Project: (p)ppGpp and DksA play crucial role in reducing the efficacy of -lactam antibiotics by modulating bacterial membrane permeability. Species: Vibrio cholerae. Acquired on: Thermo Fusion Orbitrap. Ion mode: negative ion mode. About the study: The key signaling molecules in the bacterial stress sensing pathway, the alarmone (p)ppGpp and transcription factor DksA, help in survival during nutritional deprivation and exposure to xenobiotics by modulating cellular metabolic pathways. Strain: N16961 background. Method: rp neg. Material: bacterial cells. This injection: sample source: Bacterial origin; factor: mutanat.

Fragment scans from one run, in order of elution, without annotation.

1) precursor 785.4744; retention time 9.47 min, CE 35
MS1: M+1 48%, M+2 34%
191.9856 : 8
202.9374 : 7
204.2292 : 8
253.2167 : 25
374.2459 : 25
410.2217 : 100
438.3368 : 9
643.1783 : 9
654.0889 : 8
717.4694 : 11

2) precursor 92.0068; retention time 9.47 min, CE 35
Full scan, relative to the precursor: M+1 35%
62.2513 : 85
62.5453 : 100
62.7147 : 89
70.9063 : 98

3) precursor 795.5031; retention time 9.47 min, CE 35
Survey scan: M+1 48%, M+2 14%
374.2448 : 100
375.2478 : 2
420.2499 : 1

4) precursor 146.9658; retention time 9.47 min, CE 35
56.0527 : 2
61.9881 : 100
117.9608 : 2
121.9036 : 2

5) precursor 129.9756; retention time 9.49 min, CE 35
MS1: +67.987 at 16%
61.9881 : 100
94.1249 : 1
99.0919 : 1

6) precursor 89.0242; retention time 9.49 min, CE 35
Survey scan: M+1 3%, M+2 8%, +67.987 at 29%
52.4973 : 18
53.3184 : 18
59.0041 : 19
64.5869 : 21
71.8673 : 18
89.0240 : 100

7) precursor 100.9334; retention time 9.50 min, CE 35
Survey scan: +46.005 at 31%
51.0442 : 96
53.8103 : 100
62.3232 : 98
89.2015 : 99

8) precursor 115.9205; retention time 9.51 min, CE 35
57.1495 : 10
57.8633 : 9
59.8280 : 8
68.3674 : 8
68.5813 : 9
71.8506 : 8
78.6287 : 9
97.9774 : 10
99.9255 : 100
115.9204 : 71

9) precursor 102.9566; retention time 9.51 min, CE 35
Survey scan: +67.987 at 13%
51.8713 : 95
54.8272 : 95
74.9187 : 98
92.6818 : 92
97.7024 : 100

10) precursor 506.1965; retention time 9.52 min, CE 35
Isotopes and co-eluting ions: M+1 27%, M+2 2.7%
61.9881 : 6
100.9334 : 100
101.9333 : 4
112.9852 : 3
115.9203 : 2
130.9439 : 66
131.9438 : 2
266.9867 : 2
316.9825 : 2
381.9981 : 2

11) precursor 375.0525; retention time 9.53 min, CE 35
96.9924 : 29
102.9566 : 39
105.0175 : 21
152.9844 : 25
155.0144 : 23
175.0208 : 19
211.0066 : 16
231.0126 : 25
309.0409 : 25
329.0469 : 100

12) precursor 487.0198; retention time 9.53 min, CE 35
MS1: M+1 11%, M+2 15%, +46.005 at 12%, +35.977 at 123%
61.9880 : 18
236.1050 : 16
266.9860 : 31
302.9859 : 74
316.9832 : 29
322.9924 : 100
342.9982 : 54
351.1339 : 14
363.0050 : 34
382.9744 : 14

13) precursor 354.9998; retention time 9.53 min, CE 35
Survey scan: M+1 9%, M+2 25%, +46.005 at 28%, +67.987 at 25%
152.0840 : 92
190.9915 : 26
209.1546 : 92
210.9984 : 41
228.9896 : 38
231.0047 : 25
266.9866 : 94
294.9809 : 77
309.1714 : 100
314.9873 : 60

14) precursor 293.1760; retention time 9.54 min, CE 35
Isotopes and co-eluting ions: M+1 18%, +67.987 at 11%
71.0136 : 5
177.0919 : 5
192.1154 : 7
205.1233 : 7
218.0945 : 2
220.1468 : 49
221.1546 : 100
222.1577 : 3
236.1053 : 60
293.1764 : 3

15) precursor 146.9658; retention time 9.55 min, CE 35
61.9881 : 100

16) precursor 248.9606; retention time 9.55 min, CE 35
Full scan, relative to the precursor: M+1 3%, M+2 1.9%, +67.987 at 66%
92.9195 : 3
112.9853 : 100
116.9296 : 2
136.9093 : 4
181.0241 : 2
204.0555 : 2

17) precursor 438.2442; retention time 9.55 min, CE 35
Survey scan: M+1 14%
61.9881 : 100
89.0240 : 12
112.9852 : 11
266.9859 : 15
290.9865 : 11
318.9799 : 12
332.9763 : 12
338.9874 : 13
354.9804 : 12
378.9796 : 16

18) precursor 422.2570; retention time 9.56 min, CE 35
61.9880 : 24
266.9852 : 18
278.9861 : 100
292.9829 : 27
298.9925 : 93
318.9984 : 46
320.0577 : 27
375.2479 : 21
376.2503 : 62
382.9744 : 19

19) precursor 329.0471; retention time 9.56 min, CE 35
68.9953 : 14
102.9333 : 51
112.9853 : 19
146.9229 : 28
220.1467 : 41
221.1545 : 100
236.1053 : 88
268.9846 : 15
288.9903 : 17
293.1757 : 42

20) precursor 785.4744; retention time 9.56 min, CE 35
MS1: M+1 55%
112.0454 : 23
132.8624 : 27
149.9854 : 24
149.9990 : 35
150.0199 : 24
246.1097 : 25
253.2170 : 100
502.8342 : 25
599.2578 : 26
782.0720 : 32

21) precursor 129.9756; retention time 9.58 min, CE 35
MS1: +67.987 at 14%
61.9881 : 100

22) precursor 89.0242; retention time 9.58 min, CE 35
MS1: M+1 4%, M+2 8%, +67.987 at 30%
53.3804 : 16
59.0137 : 16
60.9745 : 15
61.2371 : 16
62.3242 : 15
85.7929 : 16
89.0241 : 100

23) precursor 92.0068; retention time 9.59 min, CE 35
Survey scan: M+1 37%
53.0470 : 100
54.9529 : 83
65.0706 : 82

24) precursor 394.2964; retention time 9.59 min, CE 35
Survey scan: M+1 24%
61.9879 : 31
102.9485 : 75
146.9384 : 100
190.9282 : 81
306.9810 : 19
314.9846 : 20
326.1883 : 32
334.9758 : 23
354.9802 : 39
374.9865 : 19

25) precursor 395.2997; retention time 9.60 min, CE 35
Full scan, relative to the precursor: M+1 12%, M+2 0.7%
61.9879 : 34
102.9485 : 70
146.9385 : 100
190.9281 : 79
191.9459 : 49
228.9896 : 14
311.1688 : 30
314.9861 : 18
354.9796 : 17
374.9878 : 25

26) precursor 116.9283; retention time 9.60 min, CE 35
50.2004 : 4
56.2821 : 5
65.3264 : 5
67.8101 : 4
73.0291 : 10
79.6423 : 5
85.5124 : 4
99.9256 : 100
105.6935 : 5
116.9283 : 58

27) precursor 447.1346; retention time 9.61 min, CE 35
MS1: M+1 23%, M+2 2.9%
61.9879 : 1
78.9588 : 11
96.9692 : 1
146.9606 : 1
149.0006 : 8
174.9558 : 3
179.0110 : 1
311.1688 : 3
431.1028 : 1
447.1342 : 100

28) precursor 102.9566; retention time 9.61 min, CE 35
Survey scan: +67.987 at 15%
52.9581 : 89
55.1702 : 82
58.4374 : 87
59.7751 : 81
62.0888 : 96
62.4207 : 84
71.7227 : 96
81.5158 : 100
84.4544 : 97

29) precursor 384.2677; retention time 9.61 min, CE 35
61.9880 : 3
112.9854 : 100
136.9093 : 6
180.8994 : 5
180.9725 : 9
240.9891 : 4
248.9601 : 3
260.9942 : 3
281.0012 : 3
344.9783 : 6

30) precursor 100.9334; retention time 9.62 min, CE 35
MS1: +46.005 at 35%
50.8185 : 86
52.0534 : 91
80.4837 : 92
94.1545 : 100

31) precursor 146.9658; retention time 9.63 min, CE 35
61.9881 : 100

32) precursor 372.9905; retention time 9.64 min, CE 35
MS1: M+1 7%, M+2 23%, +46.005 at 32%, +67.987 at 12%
192.9893 : 21
204.9902 : 15
216.9889 : 31
228.9888 : 83
248.9956 : 54
266.9862 : 100
269.0022 : 37
304.9836 : 23
332.9784 : 74
352.9842 : 29

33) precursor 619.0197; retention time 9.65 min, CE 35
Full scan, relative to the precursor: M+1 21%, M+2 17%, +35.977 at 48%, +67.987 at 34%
61.9880 : 18
345.9854 : 10
364.9831 : 21
384.9883 : 10
414.9794 : 100
434.9859 : 51
454.9921 : 40
474.9992 : 26
495.0056 : 17
515.0117 : 10

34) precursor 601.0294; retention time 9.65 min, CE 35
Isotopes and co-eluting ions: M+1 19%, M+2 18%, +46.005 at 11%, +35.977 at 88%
61.9879 : 27
326.9859 : 34
376.9828 : 100
390.9805 : 23
396.9893 : 81
416.9947 : 77
437.0016 : 55
457.0064 : 41
476.9792 : 17
477.0158 : 22

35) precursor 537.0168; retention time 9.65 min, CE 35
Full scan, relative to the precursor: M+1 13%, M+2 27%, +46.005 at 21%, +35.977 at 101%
61.9881 : 54
112.9852 : 15
129.9756 : 43
302.9867 : 24
322.9929 : 18
352.9833 : 100
366.9793 : 31
372.9893 : 78
392.9952 : 65
413.0018 : 39

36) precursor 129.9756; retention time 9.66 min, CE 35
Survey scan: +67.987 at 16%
61.9881 : 100

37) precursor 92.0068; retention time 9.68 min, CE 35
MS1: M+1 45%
51.6606 : 85
55.5857 : 100
60.3890 : 95
62.2359 : 71
66.3191 : 69
68.3575 : 74
69.3683 : 91
76.4396 : 79
84.2240 : 79

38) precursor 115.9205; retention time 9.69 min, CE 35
59.0640 : 8
97.8864 : 10
99.9255 : 100
115.9205 : 64

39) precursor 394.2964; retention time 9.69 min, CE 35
61.9879 : 34
102.9485 : 83
112.9852 : 13
146.9381 : 100
180.9885 : 13
190.9286 : 71
245.0276 : 13
277.3174 : 12
326.1878 : 64
354.9811 : 15

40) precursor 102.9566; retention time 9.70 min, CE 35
51.1345 : 90
53.1864 : 86
57.8483 : 100
60.0072 : 90
69.4683 : 92
71.5160 : 83

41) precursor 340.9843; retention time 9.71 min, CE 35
61.9880 : 18
154.9922 : 29
183.0119 : 100
184.0151 : 19
185.0072 : 16
204.9890 : 29
216.9893 : 64
236.9954 : 55
254.9859 : 83
320.9781 : 48

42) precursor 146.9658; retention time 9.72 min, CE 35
61.9881 : 100

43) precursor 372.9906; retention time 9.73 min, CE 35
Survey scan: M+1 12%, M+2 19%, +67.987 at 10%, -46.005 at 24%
216.9893 : 37
228.9888 : 74
242.9870 : 16
248.9956 : 50
266.9863 : 100
269.0019 : 37
286.9926 : 30
304.9832 : 21
332.9768 : 67
352.9847 : 38

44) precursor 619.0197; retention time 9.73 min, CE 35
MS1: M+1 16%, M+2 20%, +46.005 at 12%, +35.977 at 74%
61.9880 : 22
255.2330 : 18
345.9848 : 13
364.9833 : 26
384.9890 : 12
414.9790 : 100
434.9858 : 89
454.9916 : 63
474.9982 : 38
495.0053 : 19

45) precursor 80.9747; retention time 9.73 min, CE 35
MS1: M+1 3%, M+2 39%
51.1249 : 79
51.1813 : 77
54.6268 : 79
55.0015 : 84
59.2023 : 87
63.5069 : 77
72.4425 : 100
74.8550 : 79
79.3266 : 89

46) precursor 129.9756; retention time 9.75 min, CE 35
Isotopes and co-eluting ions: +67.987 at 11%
56.9400 : 1
61.9881 : 100
100.1427 : 1

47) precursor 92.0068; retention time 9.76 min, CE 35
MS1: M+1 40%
50.2467 : 84
51.3132 : 89
51.5036 : 100
51.8339 : 82
63.7263 : 77
78.3842 : 81

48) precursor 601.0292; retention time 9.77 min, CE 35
61.9881 : 75
125.0968 : 33
187.0974 : 44
326.9866 : 28
376.9828 : 100
390.9804 : 45
396.9886 : 99
416.9962 : 81
437.0024 : 70
457.0078 : 55

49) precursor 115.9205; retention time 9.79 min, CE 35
80.9703 : 8
82.3436 : 7
82.7597 : 7
95.1412 : 8
96.3810 : 8
99.9256 : 100
115.9205 : 67

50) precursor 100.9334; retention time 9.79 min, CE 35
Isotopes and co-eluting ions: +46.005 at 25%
50.4124 : 81
51.4336 : 80
53.7599 : 78
67.5047 : 81
72.3255 : 80
75.1419 : 100
82.2637 : 78

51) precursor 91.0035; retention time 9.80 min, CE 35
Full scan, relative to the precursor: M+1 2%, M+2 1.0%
67.9981 : 71
68.2992 : 85
72.4283 : 76
73.6904 : 100
86.0261 : 94

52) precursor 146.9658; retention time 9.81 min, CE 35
61.9881 : 100

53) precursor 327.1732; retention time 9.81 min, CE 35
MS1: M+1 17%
61.9880 : 15
62.9637 : 24
78.9586 : 27
102.9485 : 52
146.9383 : 38
183.0121 : 15
185.0078 : 38
242.9864 : 34
299.1419 : 55
327.1736 : 100

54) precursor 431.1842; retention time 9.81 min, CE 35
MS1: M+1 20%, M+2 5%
61.9880 : 32
130.9832 : 41
158.9781 : 100
180.9892 : 45
226.9658 : 29
242.9874 : 26
302.9851 : 32
304.9820 : 30
330.9818 : 35
370.9947 : 31

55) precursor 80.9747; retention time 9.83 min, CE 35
53.0188 : 100

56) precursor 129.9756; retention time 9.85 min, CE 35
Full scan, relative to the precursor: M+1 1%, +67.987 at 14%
61.9881 : 100
100.9333 : 1

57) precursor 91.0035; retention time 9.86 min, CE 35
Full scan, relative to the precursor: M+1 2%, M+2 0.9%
51.3367 : 99
52.4529 : 95
62.5955 : 86
67.3961 : 91
67.6269 : 83
70.7712 : 94
72.9485 : 100
75.1787 : 86

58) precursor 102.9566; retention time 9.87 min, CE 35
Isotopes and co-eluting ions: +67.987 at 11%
56.2394 : 100
56.6559 : 85
60.3791 : 80
66.7763 : 70
98.4037 : 84
98.5094 : 79
98.5492 : 81

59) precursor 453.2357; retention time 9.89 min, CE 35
61.9880 : 41
112.9853 : 100
131.0821 : 9
180.9724 : 12
225.1856 : 8
248.9603 : 22
328.9843 : 8
348.9890 : 7
366.9787 : 8
385.3072 : 9

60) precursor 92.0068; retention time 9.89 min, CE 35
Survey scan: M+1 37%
54.7715 : 99
59.3946 : 100
61.9993 : 99
66.3910 : 93
74.6189 : 99
76.3448 : 97
77.5653 : 100
80.9053 : 96
86.9696 : 97

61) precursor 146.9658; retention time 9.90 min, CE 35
61.9881 : 100

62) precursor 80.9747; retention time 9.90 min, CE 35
51.0268 : 82
51.6899 : 75
64.5742 : 85
65.1111 : 100
69.4645 : 86

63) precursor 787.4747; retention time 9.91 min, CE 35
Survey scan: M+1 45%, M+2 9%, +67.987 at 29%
61.9880 : 4
78.9587 : 4
152.9956 : 11
171.0056 : 2
253.2172 : 100
254.2203 : 5
255.2328 : 41
281.2490 : 2
719.4862 : 67
720.4896 : 4

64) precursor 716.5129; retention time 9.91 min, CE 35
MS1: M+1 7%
61.9881 : 5
140.0113 : 4
253.2172 : 100
254.2206 : 50
255.2218 : 15
281.2485 : 27
282.2520 : 22
283.2538 : 6
283.2650 : 6
716.5164 : 33

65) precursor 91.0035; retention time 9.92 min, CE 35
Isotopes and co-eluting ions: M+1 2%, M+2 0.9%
54.3593 : 93
54.4429 : 85
63.7395 : 100
78.3407 : 88

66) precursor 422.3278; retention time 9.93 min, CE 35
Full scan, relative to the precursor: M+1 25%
88.0446 : 19
126.9416 : 20
261.8749 : 19
266.9858 : 34
278.9858 : 100
298.9925 : 57
316.9834 : 40
318.9993 : 32
382.9737 : 33
402.9749 : 22

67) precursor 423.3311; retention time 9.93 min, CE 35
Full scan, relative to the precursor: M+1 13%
80.0463 : 26
121.8647 : 28
167.1422 : 28
266.9861 : 58
278.9861 : 100
282.9191 : 34
298.9926 : 91
318.9985 : 43
339.2021 : 28
382.9731 : 44

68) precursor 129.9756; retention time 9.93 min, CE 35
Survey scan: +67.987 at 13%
61.9881 : 100

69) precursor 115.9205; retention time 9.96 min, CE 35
50.0775 : 8
86.0947 : 7
99.9254 : 100
115.9204 : 70

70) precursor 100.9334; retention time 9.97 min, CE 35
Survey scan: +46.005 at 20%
53.8638 : 98
55.4651 : 100
59.8317 : 92
60.3783 : 96
63.2975 : 92
69.4900 : 95
75.4666 : 94
81.9619 : 93
90.5124 : 95
96.0826 : 100

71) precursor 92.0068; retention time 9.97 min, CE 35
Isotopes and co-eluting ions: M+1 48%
60.4464 : 100
63.3323 : 81
71.0587 : 97
78.9505 : 89
84.0184 : 87

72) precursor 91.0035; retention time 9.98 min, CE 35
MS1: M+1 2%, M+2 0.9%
56.4603 : 100
77.3759 : 97
79.4279 : 90
87.2918 : 89

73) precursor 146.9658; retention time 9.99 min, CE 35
61.9881 : 100
89.0241 : 1
102.9315 : 1

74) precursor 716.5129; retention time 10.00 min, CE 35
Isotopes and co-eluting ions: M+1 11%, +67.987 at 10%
61.9880 : 3
78.9587 : 4
140.0114 : 5
253.2172 : 100
254.2206 : 52
255.2221 : 15
281.2485 : 24
282.2519 : 21
283.2641 : 7
716.5168 : 29

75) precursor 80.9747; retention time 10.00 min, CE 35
59.0069 : 100
66.7590 : 89

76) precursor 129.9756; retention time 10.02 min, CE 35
61.9881 : 100
90.9416 : 1
98.9916 : 1
113.9790 : 1
120.0220 : 1
121.0178 : 1

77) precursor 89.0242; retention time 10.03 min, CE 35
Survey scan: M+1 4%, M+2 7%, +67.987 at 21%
51.1341 : 16
52.1217 : 16
55.4412 : 13
55.5249 : 13
79.7862 : 16
82.3323 : 13
89.0242 : 100

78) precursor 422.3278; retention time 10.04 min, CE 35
149.9987 : 38
150.0050 : 30
266.9861 : 39
278.9862 : 94
282.7670 : 30
297.2017 : 28
298.9918 : 100
316.9842 : 34
318.9996 : 26
382.9733 : 28

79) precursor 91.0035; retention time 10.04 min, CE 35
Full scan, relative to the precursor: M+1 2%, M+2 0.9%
58.2901 : 100
58.4307 : 91
65.4472 : 93
84.4861 : 97

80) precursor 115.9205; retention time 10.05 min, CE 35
76.4434 : 7
79.2828 : 7
79.3783 : 8
93.8580 : 7
99.9255 : 100
115.9204 : 80

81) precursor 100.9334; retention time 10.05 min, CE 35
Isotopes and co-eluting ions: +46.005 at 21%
58.9251 : 100
59.8091 : 78
63.6934 : 88
84.0960 : 76
86.5753 : 79
90.0727 : 83

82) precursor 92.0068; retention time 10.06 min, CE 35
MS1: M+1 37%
62.7758 : 92
72.3309 : 95
77.9121 : 100

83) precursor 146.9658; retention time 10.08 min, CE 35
61.9881 : 100

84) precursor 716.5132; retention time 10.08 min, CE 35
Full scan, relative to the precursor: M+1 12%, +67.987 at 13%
78.9588 : 4
140.0114 : 4
253.2172 : 100
254.2206 : 51
255.2221 : 16
281.2486 : 26
282.2519 : 20
283.2539 : 5
283.2646 : 6
716.5166 : 32

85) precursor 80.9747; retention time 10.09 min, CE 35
53.1558 : 87
54.6576 : 84
54.8810 : 76
65.0241 : 88
70.8650 : 100
71.5957 : 82

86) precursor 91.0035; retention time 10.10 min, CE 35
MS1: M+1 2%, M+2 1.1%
52.6188 : 98
58.6090 : 100
61.9396 : 90
75.0759 : 91
78.6311 : 91
79.2563 : 89

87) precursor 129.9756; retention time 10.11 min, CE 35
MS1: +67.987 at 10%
57.8441 : 1
60.1087 : 1
60.3864 : 1
61.9881 : 100
70.8012 : 1
76.7812 : 1
80.6237 : 1
100.9333 : 1
115.2293 : 1

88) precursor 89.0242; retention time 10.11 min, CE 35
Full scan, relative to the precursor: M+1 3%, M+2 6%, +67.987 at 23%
50.3187 : 17
64.1500 : 17
69.8382 : 15
74.1491 : 15
89.0241 : 100

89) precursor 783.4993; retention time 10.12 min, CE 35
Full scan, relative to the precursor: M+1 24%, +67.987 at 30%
61.9880 : 6
78.9589 : 3
140.0114 : 5
253.2173 : 100
254.2207 : 57
281.2487 : 33
282.2518 : 25
714.5057 : 8
715.5117 : 58
716.5154 : 2

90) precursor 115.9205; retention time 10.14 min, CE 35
55.2344 : 8
72.8070 : 6
72.8690 : 8
81.1661 : 7
83.0499 : 7
85.3058 : 7
99.9255 : 100
115.9205 : 64

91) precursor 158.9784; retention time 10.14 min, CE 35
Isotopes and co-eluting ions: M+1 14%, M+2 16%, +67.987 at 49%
68.9954 : 14
86.9934 : 11
88.0959 : 7
102.9885 : 100
111.0616 : 8
130.9835 : 76

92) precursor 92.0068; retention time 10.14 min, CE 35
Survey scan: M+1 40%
67.5925 : 100

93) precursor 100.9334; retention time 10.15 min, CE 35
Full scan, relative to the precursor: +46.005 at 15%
51.8569 : 88
56.9281 : 73
76.0644 : 100
79.8102 : 85
96.3410 : 98

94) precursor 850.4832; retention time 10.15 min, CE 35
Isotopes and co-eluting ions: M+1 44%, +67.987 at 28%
61.9880 : 2
78.9585 : 3
112.9852 : 5
140.0113 : 4
196.0376 : 3
253.2172 : 100
281.2486 : 39
478.2961 : 3
714.5079 : 40
782.4941 : 9

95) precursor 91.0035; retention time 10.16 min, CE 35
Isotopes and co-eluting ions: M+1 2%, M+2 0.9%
55.3706 : 100
61.6877 : 88
71.6376 : 94
71.7503 : 91
74.0508 : 98
81.0751 : 87

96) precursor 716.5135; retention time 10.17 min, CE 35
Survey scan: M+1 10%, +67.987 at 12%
78.9588 : 5
140.0115 : 5
253.2172 : 100
254.2206 : 54
255.2213 : 14
281.2486 : 29
282.2519 : 23
283.2543 : 6
283.2654 : 4
716.5172 : 33

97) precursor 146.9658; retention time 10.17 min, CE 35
52.2429 : 1
55.4619 : 1
61.9881 : 100
63.1198 : 1
79.4954 : 1
87.1027 : 1
96.6549 : 1
104.1848 : 1
108.2429 : 1
111.7551 : 1

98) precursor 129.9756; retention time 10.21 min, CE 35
51.5254 : 1
61.9881 : 100
69.8232 : 1
83.3912 : 1
85.3475 : 1
96.4246 : 1

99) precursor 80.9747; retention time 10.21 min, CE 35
51.1165 : 97
53.8833 : 85
63.9337 : 93
65.6767 : 100
73.9335 : 82

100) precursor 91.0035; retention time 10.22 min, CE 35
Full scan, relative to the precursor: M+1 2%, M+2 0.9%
59.6835 : 100
65.1542 : 83
71.5592 : 96
81.2844 : 72
